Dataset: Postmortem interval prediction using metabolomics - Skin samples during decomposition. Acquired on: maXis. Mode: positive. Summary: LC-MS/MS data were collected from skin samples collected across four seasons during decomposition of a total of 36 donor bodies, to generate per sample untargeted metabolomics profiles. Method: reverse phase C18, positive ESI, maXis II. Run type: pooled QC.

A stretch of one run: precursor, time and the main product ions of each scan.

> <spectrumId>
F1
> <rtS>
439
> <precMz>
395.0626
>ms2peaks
(167.076,18); (337.105,100); (357.206,18); (393.230,10)

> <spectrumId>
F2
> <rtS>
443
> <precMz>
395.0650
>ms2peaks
(140.982,12); (263.926,8); (327.225,13); (329.190,9); (337.039,15); (337.105,100); (337.661,6); (338.109,8);
(338.165,6); (353.287,6); (371.004,8); (393.139,12)

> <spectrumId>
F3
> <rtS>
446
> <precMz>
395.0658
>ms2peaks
(184.070,18); (313.203,9); (325.216,9); (333.161,4); (337.110,100); (338.013,13); (338.090,17); (393.291,8)

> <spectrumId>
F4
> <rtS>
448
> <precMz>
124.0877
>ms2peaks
(124.039,13); (124.085,100); (124.370,4); (124.493,3)

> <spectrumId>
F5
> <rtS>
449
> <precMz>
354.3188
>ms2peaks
(111.101,13); (113.026,19); (131.088,14); (153.169,14); (183.094,14); (282.173,12); (283.014,10); (288.042,12);
(313.290,32); (331.119,9); (331.202,16); (331.292,100); (331.751,6); (332.260,9); (332.298,20); (333.273,7);
(349.318,16); (350.314,23); (352.126,14)

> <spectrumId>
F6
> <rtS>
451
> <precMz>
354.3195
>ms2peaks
(97.083,21); (113.078,14); (222.050,27); (230.134,10); (251.119,9); (258.228,13); (283.024,13); (295.269,13);
(299.088,12); (313.290,33); (314.275,9); (318.289,14); (331.197,9); (331.298,69); (332.254,13); (332.307,43);
(333.279,28); (334.177,15); (349.232,12); (349.295,13); (350.308,9); (354.319,100)

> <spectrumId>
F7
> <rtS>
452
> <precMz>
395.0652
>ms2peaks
(177.050,15); (271.158,12); (337.061,25); (337.100,100); (338.085,17); (338.124,24); (339.113,14); (365.810,8)

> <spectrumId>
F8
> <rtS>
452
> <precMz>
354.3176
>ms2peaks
(95.019,14); (105.020,11); (132.090,13); (143.090,12); (149.051,9); (190.043,15); (203.025,17); (222.061,19);
(233.069,10); (253.302,12); (313.292,19); (317.174,13); (331.278,47); (331.303,100); (332.297,34); (333.285,11);
(333.321,9); (338.323,11); (349.283,14); (349.312,13); (352.121,10); (354.319,49)

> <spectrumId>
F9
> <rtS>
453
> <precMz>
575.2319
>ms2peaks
(233.083,13); (261.110,36); (262.073,8); (262.092,14); (262.121,8); (262.955,11); (336.972,12); (337.059,14);
(337.101,89); (338.102,11); (339.179,7); (357.237,13); (365.084,18); (365.137,100); (365.989,6); (366.071,16);
(366.133,27); (368.151,10); (410.258,14); (494.120,9); (516.878,10); (553.006,9)

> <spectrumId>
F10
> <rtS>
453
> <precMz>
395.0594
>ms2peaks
(80.947,11); (337.053,22); (337.104,100); (338.110,22); (361.168,13); (393.357,11)

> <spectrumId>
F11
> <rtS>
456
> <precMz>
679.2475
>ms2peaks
(337.104,72); (338.107,14); (365.135,100); (366.138,21); (367.143,5)

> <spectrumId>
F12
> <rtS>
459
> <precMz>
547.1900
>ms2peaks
(205.007,5); (233.024,7); (233.056,7); (233.081,16); (272.979,8); (336.966,7); (337.021,11); (337.096,100);
(337.175,5); (337.992,4); (338.061,10); (338.112,20); (339.115,11); (439.991,4)

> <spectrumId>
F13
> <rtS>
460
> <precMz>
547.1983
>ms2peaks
(179.081,8); (231.085,5); (232.987,8); (233.053,20); (233.074,22); (337.004,7); (337.035,29); (337.101,100);
(338.047,13); (338.107,29); (338.231,8); (365.136,9)

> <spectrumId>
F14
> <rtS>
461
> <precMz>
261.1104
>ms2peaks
(124.665,2); (261.110,100)

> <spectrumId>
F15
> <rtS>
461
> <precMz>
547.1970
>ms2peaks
(216.913,5); (233.041,5); (233.069,16); (293.213,5); (298.308,7); (300.978,7); (337.103,100); (338.067,7);
(338.109,22)

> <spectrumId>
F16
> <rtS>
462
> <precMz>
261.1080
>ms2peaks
(243.215,6); (245.101,4); (259.127,3); (259.236,4); (261.107,100)

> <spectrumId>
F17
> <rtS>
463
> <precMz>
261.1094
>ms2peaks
(261.050,8); (261.079,22); (261.114,100); (261.165,1)

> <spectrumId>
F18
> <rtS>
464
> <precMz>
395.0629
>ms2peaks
(177.006,9); (235.073,20); (328.210,15); (335.125,17); (337.072,59); (337.097,100); (338.103,14); (352.201,27);
(353.294,13); (367.226,5); (370.181,12); (377.335,22)

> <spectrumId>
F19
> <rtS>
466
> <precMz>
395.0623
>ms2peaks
(95.082,16); (209.147,18); (241.000,9); (281.164,9); (329.171,17); (331.149,12); (337.094,100); (338.042,11);
(338.106,19); (354.971,14); (379.300,12); (393.171,7); (393.321,9)

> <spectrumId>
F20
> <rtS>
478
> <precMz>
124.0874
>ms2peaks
(106.079,5); (124.088,100)

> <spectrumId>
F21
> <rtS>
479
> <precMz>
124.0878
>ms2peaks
(123.093,8); (124.033,5); (124.070,36); (124.089,100)

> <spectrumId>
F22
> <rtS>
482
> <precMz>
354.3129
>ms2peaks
(85.102,21); (113.071,17); (243.215,12); (251.269,20); (253.252,12); (276.098,14); (285.271,13); (307.205,13);
(308.896,12); (313.286,9); (314.234,7); (314.286,18); (331.301,100); (332.258,19); (332.315,29); (333.183,20);
(352.220,36); (354.315,100)

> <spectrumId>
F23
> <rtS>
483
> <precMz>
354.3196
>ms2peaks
(75.031,13); (129.068,10); (131.094,11); (149.098,12); (218.066,20); (239.068,16); (251.275,9); (262.193,11);
(276.173,12); (307.114,10); (311.313,11); (313.279,34); (314.302,8); (315.280,15); (329.293,8); (331.306,100);
(332.188,10); (332.296,13); (332.314,12); (333.316,26); (349.273,8); (350.305,6)

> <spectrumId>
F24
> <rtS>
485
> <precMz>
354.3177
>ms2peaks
(117.068,14); (135.048,15); (202.171,9); (222.016,10); (267.256,12); (286.848,12); (293.139,14); (313.293,16);
(314.300,12); (331.212,11); (331.303,100); (331.719,11); (332.267,19); (332.303,39); (332.896,10); (333.298,12);
(337.275,11); (349.310,11); (350.332,10); (352.107,15); (354.322,54)

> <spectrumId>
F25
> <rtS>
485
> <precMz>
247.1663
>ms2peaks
(80.967,33); (124.051,14); (124.088,100); (168.069,18); (203.132,11)

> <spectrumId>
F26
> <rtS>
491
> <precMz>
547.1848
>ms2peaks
(233.078,13); (261.115,5); (307.997,6); (336.985,8); (337.102,100); (338.054,7); (338.113,18); (339.043,7);
(385.058,5); (413.049,7)

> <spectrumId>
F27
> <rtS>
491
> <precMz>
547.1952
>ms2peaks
(233.051,13); (233.074,19); (233.127,8); (234.086,7); (235.087,6); (261.117,14); (270.019,10); (292.951,8);
(337.008,9); (337.105,100); (338.073,18); (338.115,40); (339.117,11); (347.206,4); (365.145,14); (459.951,11);
(545.075,6)

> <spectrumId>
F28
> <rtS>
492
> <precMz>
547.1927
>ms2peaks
(184.901,4); (188.930,5); (233.042,11); (233.082,12); (265.000,5); (293.141,6); (322.150,5); (337.102,100);
(338.105,39); (339.098,4); (351.080,6); (355.278,5); (365.112,6); (545.292,6)

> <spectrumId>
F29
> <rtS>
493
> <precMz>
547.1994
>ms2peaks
(180.084,6); (233.079,35); (234.085,6); (267.124,5); (337.058,13); (337.107,100); (338.080,16); (338.118,14);
(339.105,5); (523.085,7)

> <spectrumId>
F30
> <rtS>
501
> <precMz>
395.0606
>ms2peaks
(132.976,17); (199.024,6); (281.157,14); (336.985,15); (337.111,100); (339.109,11); (367.375,4)

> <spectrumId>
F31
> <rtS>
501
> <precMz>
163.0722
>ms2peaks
(105.030,19); (116.949,11); (163.071,100)

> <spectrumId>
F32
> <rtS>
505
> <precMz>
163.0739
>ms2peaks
(105.039,13); (163.076,100)

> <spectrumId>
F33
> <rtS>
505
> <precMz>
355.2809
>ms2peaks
(85.102,16); (217.070,16); (238.157,5); (285.019,14); (310.836,8); (353.087,6); (355.282,100)

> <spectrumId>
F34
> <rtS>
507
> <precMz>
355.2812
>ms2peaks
(97.106,13); (117.061,17); (132.082,14); (137.130,14); (326.311,6); (331.282,9); (339.207,7); (353.266,9);
(355.286,100)

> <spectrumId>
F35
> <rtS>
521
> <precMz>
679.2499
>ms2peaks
(337.105,45); (338.104,11); (365.135,100); (366.133,18)

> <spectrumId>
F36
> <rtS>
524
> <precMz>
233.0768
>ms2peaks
(190.113,4); (214.106,4); (233.075,100)

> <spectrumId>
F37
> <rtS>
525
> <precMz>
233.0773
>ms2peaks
(233.052,31); (233.080,100)

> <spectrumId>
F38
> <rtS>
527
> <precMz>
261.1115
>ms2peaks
(80.949,4); (261.109,100)

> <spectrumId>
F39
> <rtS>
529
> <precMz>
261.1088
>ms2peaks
(214.947,8); (217.845,2); (259.103,5); (261.109,100)

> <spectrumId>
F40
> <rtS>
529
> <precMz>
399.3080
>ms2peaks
(99.120,90); (233.075,56); (261.052,81); (337.031,73); (337.067,64); (337.102,100); (359.047,50); (375.077,36)

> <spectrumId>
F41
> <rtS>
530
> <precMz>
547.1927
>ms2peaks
(170.160,17); (230.993,13); (233.077,10); (337.039,35); (337.088,61); (337.113,100); (337.175,4); (337.221,5);
(337.366,7); (338.067,21); (338.109,10); (339.129,14); (365.140,8); (366.139,13); (379.126,15); (381.097,11);
(545.024,12); (545.328,5)

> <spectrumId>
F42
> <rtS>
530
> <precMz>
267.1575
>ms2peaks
(203.240,22); (239.130,20); (249.135,18); (265.144,17); (267.154,100)

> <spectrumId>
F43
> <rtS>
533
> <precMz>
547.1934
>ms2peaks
(199.138,12); (231.063,5); (233.075,9); (335.886,8); (336.982,12); (337.048,22); (337.103,100); (338.106,18);
(338.221,8); (362.254,15); (368.915,6); (405.975,14); (527.003,6); (544.364,11); (545.334,10); (545.388,10)

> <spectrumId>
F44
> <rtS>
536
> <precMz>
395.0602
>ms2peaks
(190.914,9); (195.120,15); (239.064,14); (336.951,5); (337.065,22); (337.108,100); (338.085,13); (339.106,11);
(356.838,16); (358.230,11); (372.189,4); (393.295,10)

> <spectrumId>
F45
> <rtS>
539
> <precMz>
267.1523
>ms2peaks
(249.120,14); (267.155,100)

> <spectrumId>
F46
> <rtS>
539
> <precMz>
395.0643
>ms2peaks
(171.119,8); (191.064,17); (255.211,11); (337.107,100); (337.138,12); (338.111,13); (354.183,10); (392.800,6);
(393.243,21)

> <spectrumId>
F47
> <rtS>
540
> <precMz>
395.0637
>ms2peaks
(101.064,14); (124.090,16); (193.132,16); (243.086,12); (323.269,9); (337.011,17); (337.049,13); (337.101,100);
(338.103,30); (339.067,15); (354.958,18); (357.332,13); (367.186,9); (377.223,18); (377.378,10); (391.072,5);
(393.186,8)

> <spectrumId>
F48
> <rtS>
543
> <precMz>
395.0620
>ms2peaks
(254.145,12); (326.208,5); (337.106,100); (337.224,11); (338.097,24); (339.169,21); (377.308,19); (377.892,9);
(393.202,32)

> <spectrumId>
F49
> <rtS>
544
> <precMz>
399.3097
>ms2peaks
(144.999,18); (181.081,13); (231.061,13); (337.074,10); (338.100,8); (339.161,6); (358.985,9); (359.030,8);
(399.305,100)

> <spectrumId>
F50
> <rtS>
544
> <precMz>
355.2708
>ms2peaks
(243.104,14); (278.220,27); (338.189,100)

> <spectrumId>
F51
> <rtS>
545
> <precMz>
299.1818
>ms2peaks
(135.084,13); (209.124,10); (219.203,13); (253.180,11); (280.212,12); (299.184,100)

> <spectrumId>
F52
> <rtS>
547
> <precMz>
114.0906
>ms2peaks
(86.060,10); (90.216,11); (114.093,100)

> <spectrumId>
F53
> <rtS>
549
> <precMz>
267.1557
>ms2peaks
(208.138,73); (233.180,100); (240.006,87); (265.141,65)

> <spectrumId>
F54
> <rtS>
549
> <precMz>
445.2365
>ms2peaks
(132.096,16); (233.102,9); (259.038,6); (261.077,8); (287.105,13); (314.985,3); (315.093,13); (333.112,7);
(343.240,9); (362.921,9); (389.152,13); (389.185,5); (390.186,7); (443.340,44); (445.230,100)

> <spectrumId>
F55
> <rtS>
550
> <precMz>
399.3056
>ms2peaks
(149.059,5); (163.072,9); (314.127,8); (331.232,8); (337.052,7); (337.084,6); (338.102,16); (399.305,100)

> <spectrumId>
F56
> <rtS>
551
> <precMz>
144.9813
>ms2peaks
(121.870,9); (121.967,100); (122.949,7); (123.966,10); (132.961,9); (144.984,93)

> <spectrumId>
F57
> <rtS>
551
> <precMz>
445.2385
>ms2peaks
(149.014,81); (167.992,64); (233.082,54); (234.086,62); (249.149,69); (259.032,49); (287.103,55); (309.143,54);
(360.015,37); (360.040,32); (390.167,81); (400.743,49); (405.343,79); (419.980,99); (440.885,36); (443.153,37);
(443.299,64); (443.346,100); (443.418,41)

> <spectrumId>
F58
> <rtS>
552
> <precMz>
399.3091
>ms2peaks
(82.930,8); (311.164,9); (337.104,23); (338.055,6); (338.090,8); (338.112,15); (354.990,13); (381.314,9);
(399.305,100)

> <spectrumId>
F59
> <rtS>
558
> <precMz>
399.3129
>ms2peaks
(213.010,10); (234.054,17); (271.216,8); (289.094,13); (337.108,7); (338.079,13); (339.083,9); (399.308,100)

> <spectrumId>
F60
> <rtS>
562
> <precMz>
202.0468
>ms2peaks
(184.132,23); (202.050,100)

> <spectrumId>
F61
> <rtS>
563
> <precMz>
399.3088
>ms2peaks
(163.067,17); (199.074,11); (205.172,9); (234.098,10); (256.230,17); (259.981,8); (300.112,11); (331.021,6);
(335.157,8); (337.031,12); (337.101,50); (356.919,8); (357.189,8); (362.313,11); (364.998,9); (381.136,7);
(397.243,5); (397.286,8); (399.303,100)

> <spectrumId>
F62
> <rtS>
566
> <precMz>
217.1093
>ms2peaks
(174.951,100); (194.968,94)

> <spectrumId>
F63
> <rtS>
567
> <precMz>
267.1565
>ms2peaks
(109.110,7); (267.153,100)
